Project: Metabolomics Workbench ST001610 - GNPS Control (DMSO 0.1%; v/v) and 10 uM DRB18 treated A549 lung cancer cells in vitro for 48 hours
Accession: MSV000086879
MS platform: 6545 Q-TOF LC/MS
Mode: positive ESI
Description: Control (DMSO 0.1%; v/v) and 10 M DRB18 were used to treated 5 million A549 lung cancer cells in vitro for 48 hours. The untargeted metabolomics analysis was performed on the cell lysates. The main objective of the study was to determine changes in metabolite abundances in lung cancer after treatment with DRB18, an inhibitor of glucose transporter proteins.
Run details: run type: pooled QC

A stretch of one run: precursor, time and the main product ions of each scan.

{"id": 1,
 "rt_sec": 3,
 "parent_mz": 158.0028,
 "msms": [[158.002,1.000],[96.961,0.100],[116.978,0.081],[73.940,0.028],[115.953,0.025],[117.975,0.015],[114.971,0.015],[132.930,0.009]]}

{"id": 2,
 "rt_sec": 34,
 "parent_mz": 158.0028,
 "msms": [[158.003,1.000],[116.976,0.215],[96.959,0.196],[92.992,0.042],[72.936,0.023],[117.979,0.021],[130.913,0.015],[118.978,0.012],[139.963,0.007]]}

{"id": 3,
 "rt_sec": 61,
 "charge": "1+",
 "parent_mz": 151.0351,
 "msms": [[68.982,1.000],[66.019,0.732],[110.009,0.416],[70.979,0.183],[67.020,0.137],[68.017,0.137],[69.982,0.092],[111.010,0.088],[112.007,0.067]]}

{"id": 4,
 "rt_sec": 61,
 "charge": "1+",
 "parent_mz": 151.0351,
 "msms": [[68.982,1.000],[66.019,0.788],[110.008,0.545],[70.980,0.156],[68.016,0.141],[69.983,0.138],[67.021,0.135],[112.007,0.095],[111.010,0.083],[82.013,0.044]]}

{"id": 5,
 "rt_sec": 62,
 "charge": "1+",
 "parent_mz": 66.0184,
 "msms": [[60.511,1.000],[51.984,0.833],[50.988,0.601],[61.510,0.300],[61.013,0.216],[53.017,0.198],[55.514,0.105],[54.018,0.095],[56.045,0.079],[53.518,0.072],[66.017,0.069],[57.053,0.043],[61.083,0.039]]}

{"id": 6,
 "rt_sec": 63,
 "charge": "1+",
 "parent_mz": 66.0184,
 "msms": [[60.511,1.000],[50.988,0.546],[51.985,0.450],[61.511,0.164],[61.011,0.140],[56.055,0.050],[53.019,0.050],[55.039,0.047],[49.998,0.036],[64.001,0.033],[62.482,0.032]]}

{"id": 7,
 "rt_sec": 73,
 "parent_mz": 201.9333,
 "msms": [[201.934,1.000],[140.911,0.038]]}

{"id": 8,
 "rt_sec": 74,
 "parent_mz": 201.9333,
 "msms": [[201.933,1.000],[140.910,0.044]]}

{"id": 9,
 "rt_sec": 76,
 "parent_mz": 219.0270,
 "msms": [[219.027,1.000],[162.959,0.058],[87.100,0.025],[86.094,0.015]]}

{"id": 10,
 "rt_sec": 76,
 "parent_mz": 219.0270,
 "msms": [[219.026,1.000],[162.960,0.033],[177.060,0.030]]}

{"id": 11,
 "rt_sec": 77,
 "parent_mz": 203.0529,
 "msms": [[203.053,1.000],[146.984,0.043]]}

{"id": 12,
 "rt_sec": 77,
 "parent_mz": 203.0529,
 "msms": [[203.054,1.000],[146.983,0.050],[102.913,0.009]]}

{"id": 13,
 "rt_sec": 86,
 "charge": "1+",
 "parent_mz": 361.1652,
 "msms": [[230.096,1.000],[186.106,0.497],[127.031,0.209],[60.080,0.146],[231.097,0.113],[132.076,0.082],[187.107,0.078],[203.051,0.053],[232.094,0.052]]}

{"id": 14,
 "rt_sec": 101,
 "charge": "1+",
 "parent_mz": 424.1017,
 "msms": [[136.062,1.000],[192.032,0.382],[259.038,0.362],[214.016,0.186],[348.068,0.106],[260.023,0.088],[277.050,0.086],[130.049,0.062],[349.070,0.056],[174.022,0.052],[156.012,0.046],[241.028,0.041],[261.030,0.040],[194.032,0.039]]}

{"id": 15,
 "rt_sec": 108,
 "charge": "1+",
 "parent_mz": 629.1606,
 "msms": [[308.091,1.000],[179.049,0.898],[162.022,0.226],[233.059,0.200],[76.022,0.160],[309.095,0.106],[180.050,0.086],[310.087,0.076],[84.045,0.058],[181.051,0.057],[130.051,0.051],[234.062,0.039],[245.057,0.031]]}

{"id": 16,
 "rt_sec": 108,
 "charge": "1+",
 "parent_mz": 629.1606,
 "msms": [[308.092,1.000],[179.049,0.820],[233.060,0.186],[162.022,0.145],[309.093,0.111],[76.021,0.102],[310.090,0.081],[180.049,0.064],[130.050,0.042],[181.046,0.034]]}

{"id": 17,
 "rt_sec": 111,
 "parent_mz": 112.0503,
 "msms": [[112.050,1.000],[86.059,0.024],[73.038,0.020],[85.029,0.012],[67.029,0.010]]}

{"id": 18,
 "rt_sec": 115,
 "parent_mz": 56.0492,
 "msms": [[56.049,1.000]]}

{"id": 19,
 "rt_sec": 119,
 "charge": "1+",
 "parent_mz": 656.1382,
 "msms": [[137.045,1.000],[308.092,0.537],[179.048,0.293],[309.089,0.090],[233.058,0.067],[349.057,0.062],[162.020,0.054],[138.047,0.042],[97.027,0.038],[310.084,0.038]]}

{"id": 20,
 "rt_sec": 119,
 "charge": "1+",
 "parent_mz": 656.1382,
 "msms": [[137.046,1.000],[308.092,0.704],[179.049,0.566],[233.060,0.122],[349.054,0.120],[138.049,0.106],[162.022,0.078],[76.020,0.068],[310.088,0.063],[309.092,0.050],[181.043,0.049],[180.051,0.043],[97.029,0.035],[215.050,0.033]]}

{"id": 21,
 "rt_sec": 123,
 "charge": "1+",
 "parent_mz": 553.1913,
 "msms": [[179.049,1.000],[308.092,0.605],[162.023,0.214],[233.059,0.142],[76.021,0.125],[180.047,0.089],[181.049,0.051],[245.059,0.040],[291.070,0.037],[78.015,0.037],[309.093,0.033],[310.087,0.031]]}

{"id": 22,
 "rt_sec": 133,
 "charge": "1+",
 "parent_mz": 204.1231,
 "msms": [[85.028,1.000],[60.080,0.240],[204.121,0.114],[145.049,0.075],[86.032,0.040],[116.069,0.033]]}

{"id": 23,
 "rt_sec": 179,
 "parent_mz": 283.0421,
 "msms": [[283.043,1.000],[258.057,0.095],[152.039,0.068],[132.009,0.037],[247.251,0.008]]}

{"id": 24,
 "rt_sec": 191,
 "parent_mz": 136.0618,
 "msms": [[136.062,1.000],[110.970,0.020]]}

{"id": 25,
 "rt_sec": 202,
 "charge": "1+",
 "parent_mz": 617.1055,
 "msms": [[470.053,1.000],[599.096,0.593],[177.032,0.472],[524.062,0.387],[471.057,0.335],[488.063,0.333],[472.054,0.263],[600.097,0.261],[601.093,0.150],[617.109,0.117],[310.017,0.115],[368.020,0.114],[186.076,0.106],[544.067,0.093]]}

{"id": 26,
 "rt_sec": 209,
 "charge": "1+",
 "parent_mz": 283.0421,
 "msms": [[152.038,1.000],[132.011,0.370],[154.033,0.101],[108.011,0.093],[86.005,0.081],[153.042,0.061],[70.065,0.040],[134.006,0.038],[136.062,0.035]]}

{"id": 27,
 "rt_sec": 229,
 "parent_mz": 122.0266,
 "msms": [[122.027,1.000],[58.994,0.050],[104.997,0.017],[86.988,0.009],[70.065,0.009]]}

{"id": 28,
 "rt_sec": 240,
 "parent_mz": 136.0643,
 "msms": [[136.062,1.000],[119.031,0.031],[91.055,0.024],[118.067,0.006]]}

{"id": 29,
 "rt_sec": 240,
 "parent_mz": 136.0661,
 "msms": [[111.054,1.000],[110.031,0.679],[91.055,0.674],[118.066,0.252]]}

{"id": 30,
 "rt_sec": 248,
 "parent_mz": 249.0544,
 "msms": [[249.054,1.000],[203.049,0.165],[234.043,0.023],[76.021,0.019],[211.151,0.019]]}

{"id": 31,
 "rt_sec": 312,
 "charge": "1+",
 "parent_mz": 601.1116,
 "msms": [[472.072,1.000],[177.033,0.980],[526.081,0.463],[436.046,0.287],[601.112,0.275],[454.066,0.223],[473.068,0.184],[527.078,0.180],[369.041,0.170],[231.046,0.154],[476.100,0.147],[306.078,0.146],[136.060,0.142],[235.013,0.135]]}

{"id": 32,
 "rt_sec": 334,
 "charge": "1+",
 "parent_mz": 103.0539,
 "msms": [[77.038,1.000],[103.054,0.582],[79.053,0.178],[78.043,0.114],[61.010,0.097],[51.022,0.076]]}

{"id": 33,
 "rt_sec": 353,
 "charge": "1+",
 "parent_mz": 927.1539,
 "msms": [[464.082,1.000],[252.073,0.607],[465.084,0.178],[253.073,0.064],[466.085,0.044]]}

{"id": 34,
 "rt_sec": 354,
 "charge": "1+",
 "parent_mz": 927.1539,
 "msms": [[464.081,1.000],[252.073,0.735],[465.084,0.210],[253.073,0.078]]}

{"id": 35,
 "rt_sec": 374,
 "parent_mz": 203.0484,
 "msms": [[203.048,1.000],[186.076,0.063],[162.021,0.053],[188.034,0.049],[144.066,0.034],[127.084,0.026],[157.045,0.021],[160.036,0.011],[96.047,0.010]]}

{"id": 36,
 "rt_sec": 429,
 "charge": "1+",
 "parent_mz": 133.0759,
 "msms": [[133.076,1.000],[91.052,0.056],[119.035,0.045],[118.050,0.041],[61.009,0.038],[106.063,0.037],[78.051,0.023],[115.053,0.022],[56.047,0.016],[131.056,0.014],[79.055,0.013]]}

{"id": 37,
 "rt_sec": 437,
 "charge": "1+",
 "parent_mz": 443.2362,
 "msms": [[188.070,1.000],[205.098,0.284],[89.059,0.242],[189.072,0.132],[239.145,0.110],[146.060,0.073],[133.086,0.067],[86.096,0.066],[206.097,0.062],[195.115,0.039],[240.151,0.036],[310.140,0.030]]}

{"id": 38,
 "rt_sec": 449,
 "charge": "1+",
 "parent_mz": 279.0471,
 "msms": [[148.043,1.000],[132.012,0.993],[189.999,0.551],[158.026,0.409],[146.027,0.377],[130.031,0.276],[131.016,0.266],[159.032,0.252],[86.006,0.225],[114.035,0.202],[192.013,0.193],[102.036,0.192],[70.067,0.171],[122.026,0.169]]}

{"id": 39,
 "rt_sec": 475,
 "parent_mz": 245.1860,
 "msms": [[245.188,1.000],[86.094,0.180],[229.119,0.037],[122.025,0.021],[87.102,0.021],[199.177,0.019],[127.111,0.010]]}

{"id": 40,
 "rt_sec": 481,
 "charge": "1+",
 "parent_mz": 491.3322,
 "msms": [[246.170,1.000],[247.172,0.223],[187.097,0.205],[85.027,0.156],[86.097,0.069],[70.063,0.046],[110.069,0.043],[226.115,0.041],[169.091,0.039],[60.081,0.037],[57.069,0.037],[186.122,0.036],[201.108,0.033],[201.087,0.031]]}

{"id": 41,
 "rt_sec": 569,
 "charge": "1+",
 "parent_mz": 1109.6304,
 "msms": [[471.256,1.000],[1109.626,0.604],[472.259,0.342],[639.378,0.317],[963.558,0.231],[584.335,0.229],[526.291,0.114],[212.104,0.098],[640.383,0.097],[964.565,0.089],[438.233,0.086],[611.388,0.076],[585.343,0.074],[473.263,0.061]]}

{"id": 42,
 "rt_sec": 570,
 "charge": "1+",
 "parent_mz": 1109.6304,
 "msms": [[471.255,1.000],[1109.628,0.525],[472.260,0.276],[639.381,0.259],[640.380,0.239],[584.339,0.238],[526.297,0.160],[963.552,0.125],[964.563,0.092],[325.186,0.086],[585.340,0.078],[297.157,0.076],[511.326,0.055],[440.289,0.051]]}

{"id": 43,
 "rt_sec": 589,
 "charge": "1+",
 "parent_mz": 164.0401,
 "msms": [[164.040,1.000],[106.064,0.146],[120.083,0.070],[131.056,0.062],[107.073,0.037],[132.069,0.014]]}

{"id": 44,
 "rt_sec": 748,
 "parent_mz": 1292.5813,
 "msms": [[1288.153,1.000],[1288.839,0.914],[1291.032,0.759],[1275.337,0.730],[1289.798,0.697],[1288.229,0.683],[1285.568,0.667],[1289.245,0.624],[1287.979,0.617],[1287.911,0.600],[1288.946,0.593],[1288.987,0.586],[1288.531,0.565]]}

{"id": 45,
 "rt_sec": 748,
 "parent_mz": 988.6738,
 "msms": [[988.679,1.000],[986.382,0.029],[985.381,0.027],[985.887,0.024],[985.802,0.022],[986.061,0.021],[986.813,0.020],[986.323,0.020],[985.041,0.019],[984.637,0.017],[986.169,0.017],[983.429,0.016],[983.691,0.015],[986.098,0.014]]}

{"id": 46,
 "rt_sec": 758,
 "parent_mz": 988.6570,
 "msms": [[986.698,1.000],[987.029,0.905],[984.780,0.815],[986.160,0.810],[984.910,0.774],[968.987,0.697],[982.157,0.666],[986.092,0.658]]}

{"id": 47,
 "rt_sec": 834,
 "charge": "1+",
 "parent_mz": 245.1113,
 "msms": [[189.048,1.000],[204.073,0.330],[245.110,0.128],[190.050,0.103],[171.089,0.089],[203.063,0.073],[191.044,0.071],[97.100,0.061],[142.156,0.057],[77.035,0.050],[95.082,0.040],[69.071,0.038],[205.074,0.037],[151.108,0.035]]}

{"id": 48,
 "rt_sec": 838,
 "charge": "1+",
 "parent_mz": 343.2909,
 "msms": [[240.233,1.000],[179.144,0.333],[241.238,0.215],[85.028,0.210],[86.031,0.076],[60.080,0.051],[57.069,0.038],[183.175,0.033]]}

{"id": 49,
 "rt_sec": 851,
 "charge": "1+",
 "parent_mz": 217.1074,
 "msms": [[135.029,1.000],[136.027,0.119],[118.999,0.101],[133.014,0.077],[137.028,0.052]]}

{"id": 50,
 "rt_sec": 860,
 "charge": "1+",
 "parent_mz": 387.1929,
 "msms": [[331.130,1.000],[175.016,0.429],[332.133,0.180],[101.059,0.101],[275.066,0.096],[83.048,0.083],[231.077,0.080],[71.048,0.074],[57.068,0.059],[387.187,0.041]]}

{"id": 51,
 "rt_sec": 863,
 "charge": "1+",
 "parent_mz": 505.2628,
 "msms": [[121.065,1.000],[505.263,0.403],[385.203,0.064],[122.068,0.049]]}

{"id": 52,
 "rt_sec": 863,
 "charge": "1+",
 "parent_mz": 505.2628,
 "msms": [[121.065,1.000],[505.261,0.503],[385.204,0.086],[122.068,0.067],[386.205,0.034],[387.200,0.033]]}

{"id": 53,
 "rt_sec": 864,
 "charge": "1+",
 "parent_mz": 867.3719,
 "msms": [[453.168,1.000],[454.171,0.267],[455.168,0.121]]}

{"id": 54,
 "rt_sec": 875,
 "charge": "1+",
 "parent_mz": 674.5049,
 "msms": [[59.049,1.000],[117.090,0.645],[175.132,0.191],[57.032,0.084],[115.074,0.073],[118.093,0.070],[233.174,0.060],[133.087,0.035],[99.079,0.034],[60.051,0.031],[176.135,0.031]]}

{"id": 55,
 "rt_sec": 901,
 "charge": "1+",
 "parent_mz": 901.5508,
 "msms": [[901.549,1.000],[184.077,0.009],[275.205,0.009],[453.275,0.007],[452.266,0.006]]}

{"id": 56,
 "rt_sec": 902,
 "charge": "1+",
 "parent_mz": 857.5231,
 "msms": [[857.523,1.000],[262.217,0.010],[203.177,0.010],[60.080,0.010],[474.352,0.008],[145.093,0.007],[131.080,0.007],[60.045,0.006],[184.075,0.005]]}

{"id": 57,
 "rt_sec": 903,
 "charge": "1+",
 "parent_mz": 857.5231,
 "msms": [[857.521,1.000],[431.305,0.018],[474.355,0.018],[387.254,0.015],[558.132,0.015],[412.240,0.015],[438.320,0.015],[386.340,0.014],[387.323,0.014],[184.070,0.013],[662.472,0.012],[563.400,0.011],[233.171,0.011],[676.559,0.010]]}

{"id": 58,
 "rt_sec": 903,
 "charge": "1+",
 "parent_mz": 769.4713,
 "msms": [[769.472,1.000],[184.072,0.077],[386.311,0.022],[268.130,0.009],[87.044,0.009],[211.101,0.006],[710.538,0.006],[713.422,0.006]]}

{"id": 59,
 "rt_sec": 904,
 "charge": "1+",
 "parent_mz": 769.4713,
 "msms": [[769.471,1.000],[184.074,0.154],[177.112,0.018],[386.325,0.013],[399.705,0.011],[257.248,0.009],[59.050,0.009],[488.352,0.008],[133.081,0.008],[632.117,0.008],[321.249,0.007],[449.340,0.007],[203.177,0.007],[185.080,0.007]]}

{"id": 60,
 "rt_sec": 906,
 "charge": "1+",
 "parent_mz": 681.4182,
 "msms": [[681.419,1.000],[608.396,0.035],[552.319,0.018],[664.466,0.017],[99.082,0.014],[221.182,0.013],[429.090,0.013],[425.349,0.011],[184.071,0.011],[89.056,0.010],[73.043,0.010],[355.061,0.009],[341.024,0.009],[132.080,0.009]]}

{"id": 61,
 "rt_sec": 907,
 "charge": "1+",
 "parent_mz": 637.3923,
 "msms": [[637.391,1.000],[345.177,0.029],[109.078,0.028],[177.109,0.014],[568.850,0.014],[507.336,0.012],[81.070,0.011],[133.089,0.010],[243.175,0.009],[71.087,0.009],[453.172,0.009],[469.362,0.008],[161.115,0.008],[311.298,0.008]]}

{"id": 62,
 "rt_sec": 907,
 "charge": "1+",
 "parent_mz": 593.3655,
 "msms": [[593.365,1.000],[130.052,0.033],[179.046,0.028],[339.242,0.024],[166.081,0.023],[97.099,0.020],[162.021,0.019],[337.277,0.018],[513.318,0.018],[83.086,0.017],[313.282,0.015],[355.074,0.014],[356.070,0.013],[221.087,0.013]]}

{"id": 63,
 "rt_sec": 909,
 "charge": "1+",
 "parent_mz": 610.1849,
 "msms": [[355.070,1.000],[281.050,0.403],[356.072,0.368],[221.085,0.366],[73.046,0.240],[222.084,0.166],[147.065,0.161],[357.066,0.147],[282.053,0.113],[266.999,0.099],[267.994,0.084],[415.042,0.081],[313.269,0.066],[400.982,0.061]]}

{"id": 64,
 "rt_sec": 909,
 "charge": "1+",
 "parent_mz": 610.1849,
 "msms": [[355.071,1.000],[221.085,0.411],[356.069,0.354],[147.065,0.242],[357.069,0.207],[73.046,0.194],[266.998,0.189],[281.052,0.174],[222.084,0.096],[400.973,0.087],[283.046,0.086],[341.010,0.061],[358.063,0.055],[257.181,0.044]]}

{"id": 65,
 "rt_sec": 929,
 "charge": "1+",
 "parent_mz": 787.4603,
 "msms": [[787.460,1.000],[184.072,0.433],[117.090,0.033],[185.075,0.029],[422.316,0.028],[86.097,0.018]]}

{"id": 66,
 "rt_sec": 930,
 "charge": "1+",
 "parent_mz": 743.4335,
 "msms": [[743.435,1.000],[184.073,0.241],[343.010,0.014],[69.068,0.013],[313.208,0.012],[189.141,0.010],[185.066,0.010],[343.070,0.009],[202.165,0.008],[363.243,0.007]]}

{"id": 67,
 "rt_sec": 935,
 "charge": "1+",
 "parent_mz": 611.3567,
 "msms": [[611.356,1.000],[355.069,0.500],[356.070,0.487],[221.084,0.325],[357.068,0.315],[73.048,0.278],[282.048,0.163],[281.051,0.148],[267.997,0.143],[147.065,0.112],[222.082,0.112],[266.998,0.100],[358.066,0.082],[401.987,0.078]]}

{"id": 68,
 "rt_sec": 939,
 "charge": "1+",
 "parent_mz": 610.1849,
 "msms": [[355.070,1.000],[221.084,0.366],[73.046,0.277],[281.052,0.275],[356.070,0.260],[357.069,0.205],[147.065,0.159],[266.997,0.132],[222.084,0.065],[417.035,0.054],[400.981,0.052],[268.002,0.051],[282.050,0.049],[415.031,0.048]]}

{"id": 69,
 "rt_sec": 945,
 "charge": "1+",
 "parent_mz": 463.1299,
 "msms": [[281.051,1.000],[223.065,0.990],[73.046,0.409],[207.031,0.344],[282.049,0.309],[224.064,0.295],[89.058,0.224],[355.067,0.207],[283.049,0.192],[266.997,0.185],[123.115,0.158],[149.046,0.111],[209.031,0.104],[208.032,0.103]]}

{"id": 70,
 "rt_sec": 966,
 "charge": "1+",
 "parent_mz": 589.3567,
 "msms": [[589.355,1.000],[121.065,0.902],[122.068,0.094],[469.298,0.090],[470.302,0.043],[471.292,0.035]]}

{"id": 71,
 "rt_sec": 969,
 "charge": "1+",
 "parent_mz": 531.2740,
 "msms": [[119.085,1.000],[120.089,0.170],[133.065,0.099],[263.126,0.055],[69.034,0.044],[135.079,0.034]]}

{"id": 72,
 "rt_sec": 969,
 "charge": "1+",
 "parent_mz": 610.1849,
 "msms": [[355.070,1.000],[356.072,0.398],[221.083,0.289],[281.050,0.283],[73.047,0.254],[357.067,0.215],[147.066,0.173],[266.997,0.149],[282.051,0.090],[222.090,0.078],[415.039,0.063],[400.984,0.059],[358.069,0.047],[267.999,0.042]]}

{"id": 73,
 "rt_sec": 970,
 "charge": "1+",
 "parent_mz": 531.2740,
 "msms": [[119.086,1.000],[120.087,0.120],[133.063,0.113],[263.128,0.077],[239.148,0.052]]}

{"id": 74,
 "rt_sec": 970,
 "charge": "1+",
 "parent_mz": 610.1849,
 "msms": [[355.070,1.000],[221.085,0.372],[356.070,0.345],[73.047,0.258],[281.053,0.232],[357.066,0.194],[147.064,0.156],[266.999,0.137],[400.984,0.086],[282.051,0.069],[358.068,0.066],[223.083,0.066],[222.085,0.059],[401.982,0.053]]}

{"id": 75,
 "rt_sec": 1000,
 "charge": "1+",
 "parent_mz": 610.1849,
 "msms": [[355.070,1.000],[221.084,0.344],[281.052,0.322],[356.072,0.305],[73.046,0.290],[357.068,0.237],[266.997,0.158],[147.065,0.156],[400.984,0.085],[222.087,0.069],[415.032,0.059],[282.052,0.054],[416.033,0.052],[267.998,0.045]]}

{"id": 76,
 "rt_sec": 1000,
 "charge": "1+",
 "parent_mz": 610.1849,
 "msms": [[355.070,1.000],[221.085,0.413],[356.070,0.331],[281.053,0.257],[73.047,0.231],[357.070,0.204],[147.065,0.149],[267.000,0.132],[222.085,0.106],[282.049,0.079],[400.983,0.066],[415.035,0.058],[223.078,0.047],[358.072,0.043]]}

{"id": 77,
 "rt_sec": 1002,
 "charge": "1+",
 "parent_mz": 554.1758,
 "msms": [[355.070,1.000],[223.063,0.719],[73.046,0.481],[281.053,0.434],[356.071,0.388],[266.998,0.328],[357.065,0.298],[371.099,0.199],[224.065,0.172],[207.034,0.168],[282.050,0.127],[225.061,0.108],[283.051,0.089],[159.080,0.081]]}

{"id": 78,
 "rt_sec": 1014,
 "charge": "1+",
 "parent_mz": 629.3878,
 "msms": [[629.386,1.000],[121.064,0.886],[122.069,0.084],[133.085,0.078],[89.059,0.078],[509.332,0.065],[510.330,0.030],[511.321,0.030],[134.093,0.028]]}

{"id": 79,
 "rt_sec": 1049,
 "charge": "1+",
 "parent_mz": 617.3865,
 "msms": [[121.065,1.000],[617.386,0.780],[497.327,0.133],[122.067,0.065],[67.052,0.058],[206.051,0.048],[361.277,0.046],[91.049,0.043],[217.163,0.042],[103.053,0.041],[217.194,0.040],[121.102,0.040],[57.069,0.034]]}

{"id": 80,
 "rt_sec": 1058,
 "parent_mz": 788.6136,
 "msms": [[788.617,1.000],[184.071,0.030],[490.420,0.011]]}

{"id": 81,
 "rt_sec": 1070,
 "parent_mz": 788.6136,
 "msms": [[788.616,1.000],[184.074,0.086],[104.104,0.020],[311.289,0.018]]}

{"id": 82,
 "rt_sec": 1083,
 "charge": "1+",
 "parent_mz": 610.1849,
 "msms": [[355.069,1.000],[221.084,0.458],[356.069,0.382],[73.047,0.375],[357.069,0.333],[281.051,0.199],[266.999,0.163],[147.065,0.115],[313.272,0.109],[358.067,0.089],[222.084,0.084],[282.057,0.082],[337.277,0.078],[223.082,0.073]]}

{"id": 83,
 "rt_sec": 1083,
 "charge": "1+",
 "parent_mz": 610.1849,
 "msms": [[355.069,1.000],[221.085,0.344],[356.070,0.260],[281.051,0.214],[147.067,0.182],[357.069,0.177],[73.047,0.169],[266.997,0.139],[337.273,0.104],[313.272,0.080],[282.053,0.072],[283.046,0.068],[358.069,0.059],[57.069,0.055]]}

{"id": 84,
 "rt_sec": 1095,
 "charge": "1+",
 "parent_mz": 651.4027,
 "msms": [[335.105,1.000],[217.064,0.611],[160.043,0.599],[474.357,0.413],[71.085,0.312],[220.041,0.231],[116.069,0.222],[336.107,0.185],[176.072,0.184],[57.071,0.171],[475.365,0.156],[57.034,0.153],[636.592,0.135],[132.066,0.132]]}

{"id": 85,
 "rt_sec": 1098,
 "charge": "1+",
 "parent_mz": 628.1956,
 "msms": [[355.069,1.000],[223.063,0.437],[356.070,0.420],[73.047,0.320],[281.051,0.262],[357.068,0.255],[371.102,0.251],[341.016,0.202],[266.997,0.176],[224.065,0.163],[372.102,0.138],[429.089,0.134],[282.053,0.106],[297.080,0.096]]}

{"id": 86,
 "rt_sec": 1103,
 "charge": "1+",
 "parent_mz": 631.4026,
 "msms": [[631.401,1.000],[121.065,0.631],[357.067,0.084],[512.342,0.066],[511.343,0.055],[358.063,0.053],[122.072,0.036],[544.415,0.033],[87.041,0.033],[73.028,0.031],[225.060,0.031],[111.116,0.030],[77.038,0.029],[164.014,0.028]]}

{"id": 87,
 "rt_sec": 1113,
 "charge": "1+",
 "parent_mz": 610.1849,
 "msms": [[355.070,1.000],[221.084,0.430],[356.070,0.373],[73.047,0.304],[357.070,0.219],[281.052,0.214],[266.999,0.172],[147.065,0.155],[415.036,0.100],[282.051,0.096],[222.085,0.080],[400.985,0.069],[358.065,0.047],[416.037,0.047]]}

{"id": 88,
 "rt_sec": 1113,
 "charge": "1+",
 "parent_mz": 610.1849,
 "msms": [[355.070,1.000],[221.084,0.432],[356.071,0.348],[281.051,0.263],[73.047,0.261],[357.068,0.223],[266.999,0.169],[147.066,0.160],[222.086,0.093],[282.053,0.054],[415.036,0.053],[400.981,0.052],[313.274,0.044],[283.049,0.043]]}

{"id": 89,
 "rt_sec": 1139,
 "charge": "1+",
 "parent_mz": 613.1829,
 "msms": [[357.066,1.000],[358.070,0.800],[356.069,0.699],[355.070,0.448],[221.083,0.425],[222.083,0.397],[223.084,0.378],[73.048,0.298],[284.048,0.283],[283.048,0.232],[147.067,0.206],[418.038,0.163],[148.064,0.161],[403.976,0.156]]}

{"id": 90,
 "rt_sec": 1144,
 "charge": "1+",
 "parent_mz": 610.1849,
 "msms": [[355.071,1.000],[221.085,0.334],[356.071,0.321],[73.047,0.223],[281.052,0.210],[357.069,0.183],[266.999,0.135],[147.066,0.124],[222.085,0.068],[400.983,0.063],[415.034,0.063],[282.050,0.048],[358.071,0.041],[283.050,0.035]]}

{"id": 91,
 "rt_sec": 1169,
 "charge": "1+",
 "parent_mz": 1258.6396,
 "msms": [[621.312,1.000],[622.313,0.366],[565.244,0.127],[623.314,0.070],[509.185,0.037],[566.252,0.033],[335.173,0.031]]}
